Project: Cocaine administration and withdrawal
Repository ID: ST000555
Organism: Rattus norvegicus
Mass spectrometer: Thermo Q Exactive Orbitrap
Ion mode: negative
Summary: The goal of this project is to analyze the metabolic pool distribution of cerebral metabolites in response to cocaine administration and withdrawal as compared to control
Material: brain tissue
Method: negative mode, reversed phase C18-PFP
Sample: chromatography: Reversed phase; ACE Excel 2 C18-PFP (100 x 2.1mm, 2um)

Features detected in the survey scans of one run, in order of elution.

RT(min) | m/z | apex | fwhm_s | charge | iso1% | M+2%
3.11 | 228.1 | 4.6e4 | 2 | - | - | -
3.11 | 998.7 | 3.2e4 | 2 | 1 | 51 | -
3.11 | 996.7 | 2.2e4 | 3 | - | - | -
3.11 | 756.0 | 1.9e4 | 2 | 1 | 42 | -
3.11 | 775.8 | 1.4e4 | 3 | - | - | -
3.11 | 354.2 | 1.1e4 | 2 | 1 | 29 | -
3.11 | 802.5 | 1.0e4 | 6 | - | - | -
3.11 | 792.9 | 1.0e4 | 5 | 1 | 70 | -
3.11 | 470.4 | 9.3e3 | 2 | - | - | -
3.11 | 995.8 | 8.8e3 | 3 | - | - | -
3.11 | 527.1 | 8.7e3 | 4 | - | - | -
3.11 | 526.1 | 8.5e3 | 3 | - | - | -
3.11 | 751.1 | 8.4e3 | 5 | - | - | -
3.11 | 632.8 | 7.9e3 | 3 | - | - | -
3.11 | 947.3 | 7.9e3 | 3 | - | - | -
3.11 | 771.8 | 7.6e3 | 3 | - | - | -
3.11 | 789.0 | 7.3e3 | 4 | - | - | -
3.11 | 497.3 | 6.4e3 | 2 | - | - | -
3.11 | 95.0 | 6.3e3 | 3 | - | - | -
3.11 | 766.1 | 6.1e3 | 4 | - | - | -
3.12 | 752.0 | 4.3e4 | 3 | 1 | 47 | -
3.12 | 754.0 | 3.8e4 | 2 | 1 | 52 | -
3.12 | 507.0 | 3.7e4 | 2 | 1 | 25 | -
3.12 | 511.0 | 3.2e4 | 3 | 1 | 20 | -
3.12 | 629.8 | 1.9e4 | 2 | 1 | 47 | -
3.12 | 627.7 | 1.7e4 | 2 | - | - | -
3.12 | 229.2 | 1.6e4 | 4 | - | - | -
3.12 | 776.7 | 1.4e4 | 2 | 1 | 68 | 26
3.12 | 791.8 | 9.9e3 | 3 | - | - | -
3.12 | 326.0 | 9.8e3 | 5 | - | - | -
3.12 | 978.3 | 7.2e3 | 5 | - | - | -
3.12 | 939.4 | 6.6e3 | 5 | - | - | -
3.13 | 225.2 | 1.2e4 | 4 | - | - | -
3.13 | 789.9 | 1.0e4 | 3 | 1 | 43 | -
3.13 | 235.1 | 8.0e3 | 2 | - | - | -
3.13 | 787.0 | 7.9e3 | 3 | - | - | -
3.13 | 700.8 | 7.1e3 | 3 | - | - | -
3.13 | 951.3 | 6.3e3 | 8 | - | - | -
3.14 | 328.0 | 9.7e3 | 4 | - | - | -
3.14 | 959.6 | 9.5e3 | 4 | 1 | 49 | -
3.14 | 994.7 | 8.3e3 | 4 | - | - | -
3.14 | 302.0 | 6.1e3 | 4 | - | - | -
3.15 | 858.6 | 4.8e4 | 2 | 1 | 33 | -
3.15 | 995.3 | 9.6e3 | 2 | - | - | -
3.17 | 804.2 | 6.0e3 | 3 | - | - | -
3.18 | 605.1 | 8.1e3 | 3 | 1 | 47 | -
3.18 | 803.0 | 6.9e3 | 3 | - | - | -
3.18 | 431.2 | 1.1e4 | 2 | - | - | -
3.18 | 882.4 | 6.3e3 | 6 | 1 | 72 | -
3.19 | 871.1 | 7.7e3 | 6 | - | - | -
3.19 | 814.4 | 7.4e3 | 2 | - | - | -
3.19 | 712.6 | 6.1e3 | 3 | 1 | 68 | -
3.20 | 908.6 | 9.0e3 | 3 | - | - | -
3.20 | 851.6 | 6.6e3 | 2 | 1 | 55 | -
3.20 | 907.7 | 6.5e3 | 3 | - | - | -
3.20 | 955.2 | 6.3e3 | 2 | - | - | -
3.21 | 974.7 | 1.6e4 | 2 | 1 | 45 | -
3.21 | 158.1 | 9.2e3 | 2 | - | - | -
3.21 | 983.6 | 7.5e3 | 3 | - | - | -
3.21 | 739.6 | 6.0e3 | 3 | - | - | -
3.22 | 285.2 | 1.1e4 | 2 | - | - | -
3.22 | 826.7 | 1.1e4 | 4 | 1 | 58 | -
3.22 | 946.6 | 9.1e3 | 4 | 1 | 61 | -
3.22 | 321.2 | 7.8e3 | 2 | - | - | -
3.22 | 756.4 | 6.9e3 | 3 | 1 | 71 | -
3.22 | 989.2 | 6.4e3 | 2 | 1 | 78 | -
3.22 | 987.9 | 8.9e3 | 4 | - | - | -
3.22 | 868.4 | 8.0e3 | 4 | - | - | -
3.22 | 488.3 | 7.9e3 | 3 | - | - | -
3.23 | 376.1 | 1.1e4 | 2 | - | - | -
3.23 | 949.4 | 6.9e3 | 3 | - | - | -
3.24 | 591.1 | 2.1e4 | 2 | - | - | -
3.24 | 938.6 | 1.7e4 | 3 | - | - | -
3.24 | 320.0 | 7.6e3 | 4 | - | - | -
3.24 | 965.5 | 7.3e3 | 2 | - | - | -
3.24 | 741.7 | 6.7e3 | 6 | - | - | -
3.25 | 391.2 | 9.6e3 | 5 | - | - | -
3.25 | 909.1 | 6.4e3 | 3 | - | - | -
3.26 | 733.3 | 1.3e4 | 4 | - | - | -
3.27 | 675.1 | 3.7e4 | 2 | 1 | 44 | 16
3.27 | 943.7 | 1.4e4 | 4 | - | - | -
3.27 | 359.2 | 1.4e4 | 2 | - | - | -
3.27 | 977.1 | 6.6e3 | 5 | - | - | -
3.27 | 556.2 | 6.1e3 | 3 | - | - | -
3.27 | 941.5 | 9.8e3 | 3 | - | - | -
3.27 | 849.9 | 8.3e3 | 2 | - | - | -
3.27 | 944.3 | 8.2e3 | 7 | - | - | -
3.28 | 942.9 | 1.4e4 | 4 | - | - | -
3.28 | 390.2 | 8.2e3 | 3 | - | - | -
3.28 | 910.3 | 6.0e3 | 6 | - | - | -
3.29 | 801.0 | 3.8e4 | 3 | 1 | 48 | -
3.29 | 931.4 | 1.7e4 | 3 | 1 | 82 | -
3.29 | 823.4 | 9.3e3 | 2 | - | - | -
3.29 | 744.5 | 8.6e3 | 3 | - | - | -
3.29 | 818.9 | 8.4e3 | 3 | - | - | -
3.29 | 811.7 | 8.2e3 | 4 | 1 | 52 | -
3.29 | 963.7 | 7.7e3 | 3 | - | - | -
3.29 | 197.0 | 7.7e3 | 5 | - | - | -
3.29 | 341.2 | 7.2e3 | 3 | - | - | -
3.29 | 944.7 | 6.5e3 | 8 | - | - | -
3.30 | 322.2 | 9.4e3 | 2 | - | - | -
3.30 | 980.8 | 8.0e3 | 5 | 1 | 42 | -
3.30 | 844.5 | 6.9e3 | 3 | 1 | 45 | -
3.31 | 919.2 | 1.0e4 | 4 | 1 | 30 | -
3.32 | 243.1 | 1.0e4 | 3 | - | - | -
3.32 | 958.7 | 1.6e4 | 5 | - | - | -
3.32 | 476.2 | 1.4e4 | 2 | - | - | -
3.32 | 873.3 | 9.8e3 | 5 | 1 | 27 | -
3.32 | 787.5 | 8.7e3 | 5 | 1 | 47 | -
3.32 | 240.1 | 7.3e3 | 3 | - | - | -
3.32 | 929.9 | 6.6e3 | 4 | - | - | -
3.32 | 407.2 | 6.5e3 | 2 | - | - | -
3.33 | 931.8 | 9.8e3 | 4 | - | - | -
3.33 | 588.1 | 7.7e3 | 5 | - | - | -
3.33 | 998.5 | 6.0e3 | 6 | - | - | -
3.34 | 862.1 | 1.5e4 | 2 | 1 | 36 | -
3.34 | 986.6 | 1.3e4 | 2 | 1 | 78 | -
3.34 | 911.0 | 8.2e3 | 7 | 1 | 45 | -
3.34 | 719.2 | 7.6e3 | 4 | - | - | -
3.34 | 902.3 | 6.3e3 | 4 | 1 | 66 | -
3.35 | 304.1 | 2.1e4 | 2 | 1 | 23 | 8
3.35 | 966.5 | 1.6e4 | 6 | - | - | -
3.35 | 359.3 | 8.3e3 | 3 | - | - | -
3.36 | 350.2 | 4.2e4 | 2 | 1 | 18 | 6
3.36 | 405.3 | 1.3e4 | 2 | 1 | 32 | -
3.36 | 995.0 | 1.1e4 | 4 | - | - | -
3.36 | 372.2 | 7.2e3 | 3 | - | - | -
3.36 | 493.4 | 6.9e3 | 2 | 1 | 29 | -
3.37 | 946.2 | 4.4e4 | 4 | 1 | 49 | -
3.37 | 896.0 | 1.7e4 | 4 | 1 | 35 | 20
3.37 | 867.3 | 6.9e3 | 5 | - | - | -
3.37 | 292.2 | 1.6e4 | 2 | 1 | 24 | -
3.37 | 968.4 | 1.3e4 | 5 | - | - | -
3.37 | 957.2 | 1.3e4 | 4 | 1 | 96 | -
3.37 | 966.0 | 1.1e4 | 4 | - | - | -
3.37 | 868.5 | 1.0e4 | 4 | - | - | -
3.37 | 597.3 | 9.0e3 | 2 | - | - | -
3.37 | 553.0 | 8.1e3 | 3 | - | - | -
3.37 | 977.7 | 6.3e3 | 7 | - | - | -
3.37 | 976.7 | 6.1e3 | 5 | - | - | -
3.38 | 431.2 | 2.8e4 | 2 | 1 | 24 | 12
3.38 | 796.7 | 2.6e4 | 2 | 1 | 25 | -
3.38 | 190.1 | 2.4e4 | 2 | 1 | 22 | 5
3.38 | 460.2 | 1.1e4 | 2 | - | - | -
3.38 | 967.8 | 1.0e4 | 5 | - | - | -
3.38 | 929.3 | 8.8e3 | 1 | 1 | 77 | -
3.38 | 969.1 | 6.0e3 | 5 | - | - | -
3.38 | 998.0 | 6.0e3 | 6 | - | - | -
3.40 | 633.4 | 1.9e4 | 5 | - | - | -
3.40 | 322.2 | 1.4e4 | 2 | - | - | -
3.40 | 962.8 | 1.2e4 | 3 | 1 | 38 | -
3.40 | 930.6 | 9.7e3 | 5 | - | - | -
3.41 | 605.1 | 1.4e4 | 3 | 1 | 36 | -
3.41 | 488.2 | 9.7e3 | 2 | 1 | 30 | -
3.42 | 931.8 | 2.0e4 | 3 | 1 | 40 | -
3.42 | 932.5 | 1.2e4 | 3 | - | - | -
3.42 | 815.2 | 1.1e4 | 3 | - | - | -
3.42 | 281.2 | 1.4e4 | 2 | 1 | 21 | -
3.42 | 818.4 | 1.3e4 | 3 | - | - | -
3.42 | 983.6 | 1.0e4 | 4 | - | - | -
3.42 | 898.1 | 6.1e3 | 3 | 1 | 89 | -
3.42 | 451.4 | 6.0e3 | 3 | 1 | 30 | -
3.43 | 787.7 | 8.7e3 | 4 | - | - | -
3.44 | 995.9 | 2.5e4 | 3 | 1 | 97 | -
3.44 | 324.3 | 1.1e4 | 2 | 1 | 32 | -
3.44 | 783.2 | 9.5e3 | 4 | - | - | -
3.44 | 671.7 | 6.5e3 | 2 | - | - | -
3.45 | 939.3 | 2.4e4 | 5 | 1 | 28 | -
3.45 | 866.6 | 2.0e4 | 2 | - | - | -
3.45 | 752.5 | 1.3e4 | 2 | - | - | -
3.45 | 809.6 | 9.8e3 | 2 | 1 | 57 | -
3.45 | 849.3 | 7.3e3 | 3 | - | - | -
3.45 | 915.8 | 6.4e3 | 4 | - | - | -
3.45 | 973.8 | 6.1e3 | 2 | - | - | -
3.46 | 936.8 | 4.3e4 | 3 | - | - | -
3.46 | 634.5 | 2.6e4 | 2 | - | - | -
3.46 | 906.1 | 1.9e4 | 3 | 1 | 56 | -
3.46 | 994.5 | 1.9e4 | 2 | - | - | -
3.46 | 867.3 | 1.9e4 | 2 | - | - | -
3.46 | 993.5 | 1.4e4 | 2 | - | - | -
3.46 | 939.7 | 1.3e4 | 3 | - | - | -
3.46 | 839.7 | 1.1e4 | 3 | - | - | -
3.46 | 381.3 | 9.9e3 | 2 | 1 | 24 | -
3.46 | 982.7 | 9.9e3 | 2 | - | - | -
3.46 | 967.3 | 8.1e3 | 3 | - | - | -
3.46 | 969.6 | 7.7e3 | 4 | - | - | -
3.46 | 476.1 | 7.2e3 | 2 | - | - | -
3.46 | 926.6 | 7.0e3 | 3 | 1 | 36 | -
3.46 | 770.5 | 6.6e3 | 3 | 1 | 49 | -
3.46 | 619.4 | 6.3e3 | 6 | - | - | -
3.47 | 861.6 | 3.8e4 | 2 | 1 | 29 | -
3.47 | 925.2 | 1.5e4 | 5 | 1 | 74 | 13
3.47 | 872.2 | 8.5e3 | 2 | - | - | -
3.47 | 989.7 | 7.9e3 | 4 | 1 | 65 | -
3.47 | 979.6 | 7.3e3 | 3 | - | - | -
3.47 | 948.3 | 6.6e3 | 3 | - | - | -
3.47 | 978.7 | 6.6e3 | 2 | - | - | -
3.47 | 924.3 | 6.6e3 | 3 | - | - | -
3.47 | 824.9 | 4.3e4 | 3 | 1 | 28 | -
3.47 | 659.7 | 1.6e4 | 2 | 1 | 33 | -
3.47 | 791.9 | 1.4e4 | 2 | 1 | 21 | -
3.47 | 951.7 | 1.3e4 | 3 | - | - | -
3.47 | 961.8 | 1.2e4 | 4 | - | - | -
3.47 | 962.3 | 8.1e3 | 2 | - | - | -
3.47 | 853.5 | 7.4e3 | 4 | 1 | 64 | -
3.47 | 917.0 | 6.5e3 | 2 | - | - | -
3.48 | 477.3 | 7.5e3 | 2 | - | - | -
3.49 | 329.3 | 4.2e4 | 2 | 1 | 24 | 5
3.49 | 907.8 | 1.4e4 | 3 | 1 | 34 | -
3.49 | 709.0 | 1.4e4 | 2 | - | - | -
3.49 | 938.6 | 1.2e4 | 2 | - | - | -
3.49 | 386.3 | 1.1e4 | 2 | - | - | -
3.49 | 328.2 | 9.8e3 | 3 | - | - | -
3.49 | 792.6 | 9.2e3 | 4 | - | - | -
3.49 | 893.8 | 8.5e3 | 5 | - | - | -
3.49 | 831.6 | 7.4e3 | 6 | - | - | -
3.49 | 350.2 | 7.3e3 | 2 | - | - | -
3.49 | 750.2 | 6.4e3 | 2 | - | - | -
3.50 | 759.4 | 1.7e4 | 3 | - | - | -
3.50 | 801.7 | 1.0e4 | 4 | 1 | 54 | -
3.50 | 680.9 | 7.7e3 | 4 | - | - | -
3.50 | 911.8 | 7.5e3 | 3 | - | - | -
3.51 | 195.1 | 1.4e4 | 3 | 1 | 16 | -
3.51 | 239.0 | 7.9e3 | 3 | - | - | -
3.51 | 803.1 | 7.3e3 | 3 | - | - | -
3.51 | 934.3 | 6.3e3 | 3 | - | - | -
3.51 | 798.8 | 2.5e4 | 3 | 1 | 32 | -
3.51 | 848.9 | 1.6e4 | 3 | - | - | -
3.51 | 638.9 | 1.3e4 | 2 | - | - | -
3.51 | 906.8 | 7.0e3 | 3 | - | - | -
3.52 | 723.2 | 5.0e4 | 2 | 1 | 10 | -
3.52 | 578.5 | 2.7e4 | 1 | - | - | -
3.52 | 375.1 | 1.7e4 | 2 | - | - | -
3.52 | 965.2 | 9.1e3 | 3 | - | - | -
3.52 | 654.5 | 9.1e3 | 2 | - | - | -
3.53 | 679.6 | 4.6e4 | 2 | 1 | 9 | -
3.53 | 708.4 | 1.8e4 | 2 | - | - | -
3.53 | 964.5 | 1.5e4 | 3 | - | - | -
3.53 | 207.1 | 1.4e4 | 2 | - | - | -
3.53 | 415.2 | 1.0e4 | 2 | 1 | 31 | -
3.53 | 873.3 | 9.7e3 | 4 | - | - | -
3.53 | 671.7 | 6.4e3 | 3 | - | - | -
3.53 | 734.3 | 6.3e3 | 2 | - | - | -
3.54 | 619.1 | 3.0e4 | 2 | - | - | -
3.54 | 820.4 | 6.9e3 | 2 | - | - | -
3.55 | 921.7 | 1.4e4 | 1 | - | - | -
3.55 | 377.1 | 9.0e3 | 2 | - | - | -
3.55 | 360.2 | 6.8e3 | 2 | 1 | 28 | -
3.55 | 938.6 | 1.0e4 | 3 | - | - | -
3.55 | 687.3 | 8.6e3 | 3 | 1 | 34 | -
3.56 | 586.7 | 6.1e3 | 3 | - | - | -
3.57 | 755.9 | 1.4e4 | 4 | - | - | -
3.57 | 934.1 | 1.1e4 | 3 | - | - | -
3.57 | 375.1 | 1.1e4 | 2 | 1 | 39 | -
3.59 | 997.8 | 4.4e4 | 3 | 1 | 6 | -
3.59 | 598.2 | 3.6e4 | 2 | 1 | 7 | -
3.59 | 755.6 | 2.1e4 | 2 | 1 | 22 | -
3.59 | 997.3 | 1.3e4 | 3 | - | - | -
3.59 | 891.8 | 1.1e4 | 3 | - | - | -
3.59 | 903.0 | 1.1e4 | 2 | 1 | 65 | -
3.59 | 625.4 | 6.9e3 | 2 | 1 | 46 | -
3.59 | 893.4 | 6.2e3 | 2 | - | - | -
3.60 | 487.4 | 2.8e4 | 2 | 1 | 24 | -
3.60 | 934.7 | 1.3e4 | 8 | 1 | 58 | -
3.60 | 489.4 | 8.9e3 | 2 | 1 | 37 | -
3.60 | 528.2 | 6.0e3 | 2 | - | - | -
3.61 | 857.7 | 2.5e4 | 3 | 1 | 38 | -
3.61 | 457.2 | 1.4e4 | 2 | 1 | 40 | -
3.61 | 345.2 | 7.8e3 | 3 | - | - | -
3.61 | 314.2 | 6.2e3 | 2 | - | - | -
3.62 | 886.2 | 1.2e4 | 2 | - | - | -
3.62 | 868.5 | 1.1e4 | 2 | - | - | -
3.63 | 901.5 | 9.1e3 | 2 | 1 | 35 | -
3.64 | 794.7 | 2.2e4 | 4 | 1 | 43 | 15
3.64 | 738.1 | 8.7e3 | 3 | - | - | -
3.65 | 816.4 | 1.9e4 | 2 | 1 | 10 | -
3.65 | 806.6 | 6.8e3 | 4 | - | - | -
3.65 | 806.0 | 1.6e4 | 4 | - | - | -
3.65 | 243.2 | 1.2e4 | 4 | - | - | -
3.66 | 410.3 | 5.1e4 | 3 | 1 | 23 | 7
3.66 | 336.3 | 1.1e4 | 2 | - | - | -
3.66 | 916.6 | 1.1e4 | 4 | - | - | -
3.66 | 271.1 | 6.1e3 | 4 | - | - | -
3.67 | 856.9 | 4.9e4 | 3 | - | - | -
3.67 | 984.7 | 2.1e4 | 2 | - | - | -
3.67 | 955.3 | 1.6e4 | 3 | 1 | 60 | -
3.67 | 828.3 | 1.2e4 | 3 | 1 | 27 | -
3.67 | 926.9 | 1.0e4 | 3 | 1 | 45 | -
3.67 | 943.5 | 6.9e3 | 3 | - | - | -
3.67 | 656.3 | 6.7e3 | 3 | - | - | -
3.67 | 992.4 | 6.6e3 | 3 | 1 | 61 | -
3.68 | 898.7 | 2.1e4 | 4 | 1 | 60 | -
3.68 | 903.5 | 2.0e4 | 3 | 1 | 45 | 25
3.68 | 985.2 | 1.4e4 | 5 | - | - | -
3.68 | 428.2 | 1.3e4 | 5 | 1 | 33 | -
3.68 | 713.0 | 9.2e3 | 3 | - | - | -
3.68 | 587.4 | 7.6e3 | 2 | 1 | 25 | -
3.68 | 662.7 | 6.6e3 | 2 | - | - | -
3.68 | 942.7 | 6.5e3 | 3 | - | - | -
3.69 | 915.7 | 3.8e4 | 4 | - | - | -
3.69 | 405.3 | 2.0e4 | 3 | - | - | -
3.69 | 143.1 | 1.7e4 | 3 | - | - | -
3.69 | 955.9 | 7.1e3 | 4 | 1 | 72 | -
3.70 | 933.7 | 3.4e4 | 4 | - | - | -
3.70 | 830.8 | 1.2e4 | 4 | - | - | -
3.70 | 728.6 | 1.1e4 | 2 | 1 | 36 | -
3.70 | 197.1 | 9.4e3 | 3 | - | - | -
3.70 | 669.1 | 8.6e3 | 3 | 1 | 36 | 27
3.70 | 945.0 | 8.5e3 | 4 | - | - | -
3.70 | 831.0 | 3.0e4 | 3 | - | - | -
3.70 | 944.7 | 1.2e4 | 4 | - | - | -
3.70 | 802.2 | 9.5e3 | 3 | - | - | -
3.71 | 727.1 | 1.5e4 | 3 | - | - | -
3.71 | 726.5 | 9.8e3 | 4 | - | - | -
3.71 | 961.6 | 8.7e3 | 2 | 1 | 59 | -
3.71 | 694.4 | 8.1e3 | 4 | - | - | -
3.71 | 406.3 | 6.0e3 | 4 | - | - | -
3.72 | 853.1 | 3.6e4 | 2 | 1 | 12 | -
3.72 | 157.1 | 1.2e4 | 10 | - | - | -
3.72 | 926.4 | 9.5e3 | 3 | - | - | -
3.72 | 486.4 | 6.8e3 | 3 | - | - | -
3.72 | 745.2 | 6.7e3 | 3 | 1 | 29 | -
3.72 | 374.2 | 6.6e3 | 2 | - | - | -
3.72 | 430.4 | 6.4e3 | 6 | - | - | -
3.73 | 777.4 | 2.5e4 | 2 | - | - | -
3.73 | 705.1 | 2.2e4 | 2 | - | - | -
3.73 | 682.3 | 1.6e4 | 3 | 1 | 10 | -
3.73 | 994.0 | 9.3e3 | 2 | - | - | -
3.73 | 621.9 | 9.1e3 | 3 | - | - | -
3.73 | 879.3 | 8.8e3 | 3 | 1 | 79 | -
3.73 | 846.5 | 6.4e3 | 4 | 1 | 47 | -
3.74 | 283.3 | 8.0e3 | 2 | - | - | -
3.75 | 257.2 | 4.2e4 | 2 | 1 | 15 | -
3.75 | 806.1 | 3.8e4 | 2 | 1 | 30 | -
3.75 | 997.8 | 2.5e4 | 5 | 1 | 50 | -
3.75 | 589.3 | 1.0e4 | 2 | - | - | -
3.75 | 905.3 | 1.0e4 | 4 | 1 | 53 | -
3.75 | 644.6 | 6.4e3 | 2 | - | - | -
3.75 | 755.3 | 2.4e4 | 2 | - | - | -
3.75 | 241.1 | 1.9e4 | 2 | 1 | 16 | -
3.75 | 998.3 | 1.8e4 | 3 | - | - | -
3.76 | 751.6 | 3.4e4 | 2 | 1 | 13 | 4
3.76 | 815.6 | 8.0e3 | 4 | - | - | -
3.77 | 601.0 | 2.0e4 | 3 | - | - | -
3.77 | 957.1 | 1.3e4 | 3 | 1 | 40 | -
3.77 | 802.9 | 8.4e3 | 4 | - | - | -
3.77 | 821.6 | 7.0e3 | 3 | - | - | -
3.79 | 641.6 | 3.0e4 | 4 | - | - | -
3.79 | 430.3 | 8.3e3 | 3 | - | - | -
3.79 | 198.2 | 8.3e3 | 2 | - | - | -
3.80 | 973.8 | 2.2e4 | 3 | 1 | 46 | -
3.80 | 985.3 | 7.0e3 | 2 | 1 | 33 | -
3.80 | 664.5 | 6.7e3 | 3 | - | - | -
3.80 | 872.5 | 6.1e3 | 4 | 1 | 72 | -
3.80 | 869.5 | 4.3e4 | 3 | 1 | 49 | 21
3.80 | 969.2 | 1.8e4 | 2 | 1 | 34 | 29
3.80 | 995.2 | 8.1e3 | 4 | - | - | -
3.81 | 780.0 | 2.8e4 | 2 | 1 | 25 | -
3.81 | 789.5 | 7.2e3 | 2 | 1 | 37 | -
3.82 | 820.4 | 2.5e4 | 3 | - | - | -
3.82 | 719.9 | 7.9e3 | 4 | - | - | -
3.82 | 923.0 | 6.6e3 | 3 | - | - | -
3.84 | 532.4 | 2.1e4 | 2 | - | - | -
3.84 | 281.2 | 1.4e4 | 3 | 1 | 26 | -
3.84 | 770.8 | 1.3e4 | 4 | - | - | -
3.84 | 657.5 | 1.1e4 | 2 | 1 | 21 | -
3.84 | 877.0 | 6.7e3 | 2 | - | - | -
3.84 | 666.3 | 4.5e4 | 4 | - | - | -
3.84 | 887.8 | 4.3e4 | 2 | 1 | 24 | -
3.84 | 439.2 | 6.9e3 | 5 | - | - | -
3.85 | 987.7 | 3.9e4 | 4 | 1 | 46 | 12
3.85 | 698.3 | 2.7e4 | 3 | - | - | -
3.85 | 601.4 | 1.1e4 | 2 | 1 | 55 | -
3.85 | 494.2 | 1.0e4 | 3 | 1 | 27 | -
3.85 | 558.3 | 7.0e3 | 2 | - | - | -
3.85 | 249.0 | 6.8e3 | 3 | - | - | -
3.85 | 683.6 | 6.4e3 | 3 | - | - | -
3.86 | 988.0 | 3.5e4 | 3 | 1 | 51 | -
3.86 | 364.2 | 2.4e4 | 2 | 1 | 22 | -
3.86 | 708.3 | 2.2e4 | 2 | 1 | 26 | -
3.86 | 363.1 | 1.5e4 | 2 | - | - | -
3.86 | 860.4 | 1.3e4 | 3 | 1 | 42 | -
3.86 | 927.4 | 1.1e4 | 2 | - | - | -
3.86 | 317.2 | 6.2e3 | 2 | - | - | -
3.87 | 998.8 | 2.7e4 | 3 | 1 | 53 | -
3.87 | 609.8 | 1.7e4 | 3 | - | - | -
3.87 | 944.4 | 1.0e4 | 2 | - | - | -
3.88 | 477.4 | 3.3e4 | 2 | 1 | 30 | 8
3.88 | 599.1 | 3.1e4 | 2 | - | - | -
3.88 | 762.5 | 3.0e4 | 2 | - | - | -
3.88 | 346.1 | 2.2e4 | 2 | 1 | 18 | -
3.88 | 650.5 | 1.7e4 | 4 | - | - | -
3.88 | 499.4 | 7.2e3 | 2 | - | - | -
3.88 | 745.3 | 6.0e3 | 3 | - | - | -
3.89 | 744.8 | 2.7e4 | 2 | - | - | -
3.89 | 834.4 | 1.1e4 | 1 | - | - | -
3.89 | 813.2 | 2.1e4 | 2 | - | - | -
3.89 | 430.4 | 1.3e4 | 3 | 1 | 26 | -
3.89 | 595.7 | 8.7e3 | 4 | - | - | -
3.90 | 795.5 | 5.1e4 | 3 | - | - | -
